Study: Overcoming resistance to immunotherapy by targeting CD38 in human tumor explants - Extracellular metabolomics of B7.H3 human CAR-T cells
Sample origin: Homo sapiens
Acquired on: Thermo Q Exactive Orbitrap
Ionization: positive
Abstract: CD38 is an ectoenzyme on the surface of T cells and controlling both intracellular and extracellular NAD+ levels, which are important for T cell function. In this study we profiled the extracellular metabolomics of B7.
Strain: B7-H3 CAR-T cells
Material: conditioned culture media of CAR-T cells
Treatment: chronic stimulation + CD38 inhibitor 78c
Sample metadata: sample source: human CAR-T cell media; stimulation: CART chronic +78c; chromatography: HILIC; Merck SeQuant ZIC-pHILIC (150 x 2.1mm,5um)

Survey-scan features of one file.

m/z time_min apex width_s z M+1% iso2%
504.811 18.01 3.5e5 7 - - -
418.857 18.03 3.6e6 11 1 7 6
440.839 18.03 3.2e6 9 - - -
502.839 18.03 2.0e6 11 1 10 -
546.804 18.03 1.5e6 9 - - -
542.858 18.03 1.4e6 11 - - -
670.804 18.03 1.4e6 9 - - -
692.785 18.03 1.2e6 8 - - -
648.822 18.03 1.2e6 8 - - -
564.840 18.03 1.1e6 11 - - -
732.805 18.03 8.9e5 8 - - -
144.921 18.03 7.0e5 12 - - -
838.767 18.03 5.6e5 8 - - -
922.751 18.03 5.3e5 8 - - -
900.768 18.03 4.5e5 11 - - -
860.749 18.03 3.3e5 7 - - -
224.913 18.05 3.4e6 14 - - -
524.822 18.05 1.9e6 9 - - -
480.858 18.05 1.5e6 11 - - -
586.822 18.05 1.4e6 9 1 8 -
584.759 18.05 1.2e6 10 1 10 17
374.867 18.05 1.0e6 10 - - -
686.778 18.05 7.4e5 10 - - -
186.944 18.05 7.0e5 6 - - -
562.777 18.05 6.4e5 9 - - -
754.785 18.05 6.3e5 9 - - -
646.759 18.05 6.2e5 9 - - -
708.759 18.05 5.2e5 9 - - -
292.908 18.05 5.1e5 5 - - -
668.742 18.05 4.8e5 9 - - -
624.751 18.05 4.7e5 10 - - -
730.742 18.05 4.6e5 10 - - -
226.937 18.05 4.6e5 5 - - -
748.776 18.05 4.1e5 10 - - -
120.972 18.05 4.0e5 7 - - -
710.821 18.05 3.7e5 7 - - -
268.902 18.07 2.5e6 14 - - -
312.892 18.07 1.8e6 12 - - -
518.787 18.07 1.7e6 12 - - -
664.796 18.07 7.0e5 10 - - -
690.722 18.07 5.1e5 10 - - -
770.759 18.07 4.5e5 9 - - -
520.786 18.07 3.7e5 10 - - -
854.741 18.07 3.6e5 7 - - -
626.840 18.07 3.3e5 11 - - -
79.990 18.09 1.5e6 6 - - -
130.050 18.09 1.3e6 5 - - -
147.076 18.09 1.3e6 5 - - -
74.060 18.09 5.2e5 6 - - -
81.045 18.09 4.8e5 10 - - -
228.910 18.11 8.5e5 14 - - -
252.896 18.11 3.8e5 13 - - -
478.795 18.13 3.1e6 12 - - -
350.848 18.13 2.3e6 14 - - -
494.769 18.13 2.0e6 9 - - -
434.831 18.13 1.6e6 12 1 7 13
456.813 18.13 1.4e6 12 - - -
518.813 18.13 1.1e6 10 - - -
496.831 18.13 9.6e5 12 - - -
540.796 18.13 8.5e5 12 - - -
284.876 18.13 8.2e5 14 - - -
534.762 18.13 7.8e5 10 - - -
558.831 18.13 7.7e5 12 - - -
580.814 18.13 7.0e5 10 - - -
600.733 18.13 7.0e5 10 - - -
602.796 18.13 6.1e5 13 - - -
624.777 18.13 6.0e5 12 - - -
430.795 18.13 5.2e5 10 - - -
534.787 18.13 5.1e5 12 - - -
496.767 18.13 4.7e5 10 - - -
480.793 18.13 4.5e5 9 - - -
702.751 18.13 4.1e5 13 - - -
618.769 18.13 4.1e5 13 - - -
640.751 18.13 3.9e5 8 - - -
556.769 18.13 3.7e5 10 - - -
352.846 18.13 3.7e5 14 - - -
616.706 18.13 3.4e5 9 - - -
684.715 18.13 3.3e5 6 - - -
428.797 18.15 2.3e6 10 - - -
328.866 18.15 6.7e5 13 - - -
240.886 18.15 6.0e5 14 - - -
346.851 18.15 4.8e5 13 - - -
662.733 18.15 3.5e5 8 - - -
388.804 18.17 3.4e6 12 - - -
444.771 18.17 9.6e5 13 - - -
80.954 18.17 8.3e5 15 - - -
390.802 18.17 7.3e5 13 - - -
472.787 18.17 7.2e5 12 - - -
512.806 18.17 6.1e5 13 - - -
578.752 18.17 3.7e5 12 - - -
366.822 18.19 1.2e6 14 - - -
112.087 18.19 1.2e6 113 1 10 -
202.892 18.19 1.2e6 14 - - -
510.743 18.19 1.0e6 13 - - -
450.805 18.19 9.7e5 12 - - -
550.736 18.19 5.2e5 8 - - -
574.806 18.19 4.6e5 13 - - -
596.788 18.19 4.6e5 9 - - -
466.779 18.19 4.1e5 15 - - -
344.840 18.19 4.0e5 14 - - -
428.821 18.19 4.0e5 13 - - -
718.725 18.19 3.6e5 12 - - -
528.779 18.19 3.4e5 13 - - -
404.778 18.20 1.2e6 14 - - -
144.923 18.20 5.6e5 7 - - -
526.717 18.20 3.4e5 19 - - -
406.776 18.20 3.4e5 13 - - -
216.868 18.22 2.4e6 14 - - -
338.806 18.22 1.8e6 14 - - -
382.796 18.22 6.9e5 14 - - -
488.761 18.22 4.9e5 13 - - -
244.884 18.22 4.4e5 14 - - -
160.895 18.22 3.7e5 15 - - -
96.928 18.24 1.1e6 17 - - -
340.804 18.24 4.0e5 15 - - -
420.752 18.24 3.4e5 14 - - -
298.814 18.26 2.1e6 14 - - -
218.866 18.26 4.5e5 15 - - -
354.780 18.26 3.4e5 15 - - -
300.812 18.28 6.0e5 14 - - -
210.089 18.32 5.1e5 37 - - -
250.051 18.36 2.4e6 37 - - -
360.170 18.52 1.1e6 29 2 33 -
544.248 18.60 4.8e5 58 - - -
130.086 18.60 3.4e5 130 - - -
396.849 18.66 3.8e5 23 - - -
164.067 18.84 1.1e6 35 1 9 -
194.115 18.88 4.0e5 34 - - -
144.982 18.90 3.8e5 57 - - -
109.101 19.00 4.1e5 51 - - -
130.159 19.06 2.6e6 70 - - -
128.071 19.06 2.2e6 107 - - -
104.071 19.06 1.0e6 43 - - -
290.124 19.08 2.0e6 93 - - -
234.918 19.18 2.4e6 6 - - -
274.910 19.18 2.1e6 5 - - -
340.882 19.18 1.1e6 5 - - -
380.875 19.18 7.3e5 5 - - -
446.847 19.18 4.6e5 5 - - -
132.077 19.20 6.5e5 5 - - -
124.087 19.26 2.6e6 5 - - -
105.043 19.26 3.5e5 6 - - -
128.107 19.30 3.8e5 51 - - -
707.265 19.30 3.4e5 16 - - -
510.199 19.32 4.3e5 17 1 19 -
171.113 19.33 3.5e6 51 1 10 -
300.645 19.33 3.1e6 45 2 23 -
263.146 19.33 3.0e6 76 1 9 -
172.133 19.33 2.7e6 100 - - -
234.077 19.33 2.5e6 18 1 8 5
239.139 19.33 1.8e6 45 - - -
143.040 19.33 1.7e6 45 - - -
685.282 19.33 1.7e6 17 1 29 8
176.092 19.33 1.6e6 27 1 7 14
156.077 19.33 1.5e6 51 - - -
391.285 19.33 1.2e6 130 - - -
600.285 19.33 8.0e5 17 1 28 -
144.066 19.33 7.8e5 114 - - -
149.024 19.33 7.5e5 45 1 13 -
132.077 19.33 7.1e5 5 - - -
448.689 19.33 7.0e5 11 1 14 -
194.085 19.33 6.9e5 50 1 10 -
152.048 19.33 6.6e5 106 - - -
158.154 19.33 6.1e5 114 - - -
168.139 19.33 5.9e5 43 - - -
202.181 19.33 5.6e5 51 1 13 -
190.108 19.33 5.4e5 50 - - -
228.196 19.33 5.4e5 105 - - -
197.017 19.33 5.0e5 45 - - -
272.113 19.33 4.8e5 112 - - -
187.144 19.33 3.6e5 43 - - -
194.118 19.33 3.4e5 51 - - -
582.274 19.35 1.6e6 17 1 23 -
406.190 19.35 4.5e5 17 2 31 -
88.076 19.45 1.6e6 96 - - -
104.071 19.45 1.5e6 49 - - -
74.097 19.45 1.1e6 78 - - -
340.882 19.49 5.6e5 5 - - -
222.109 19.55 1.8e6 22 1 7 -
130.050 19.65 7.1e5 20 - - -
147.077 19.65 6.4e5 5 - - -
198.001 19.73 4.1e5 45 - - -
130.159 19.81 3.1e6 43 - - -
202.217 19.81 1.9e6 45 1 10 -
126.055 19.81 7.4e5 51 - - -
200.201 19.81 6.7e5 114 - - -
125.071 19.81 5.1e5 113 - - -
340.882 19.81 4.4e5 7 - - -
146.154 19.81 3.7e5 115 - - -
144.139 19.81 3.5e5 128 - - -
124.087 19.85 2.4e6 5 - - -
119.040 19.93 5.0e5 50 - - -
123.041 19.97 2.0e6 91 1 4 15
82.014 19.97 3.4e5 6 - - -
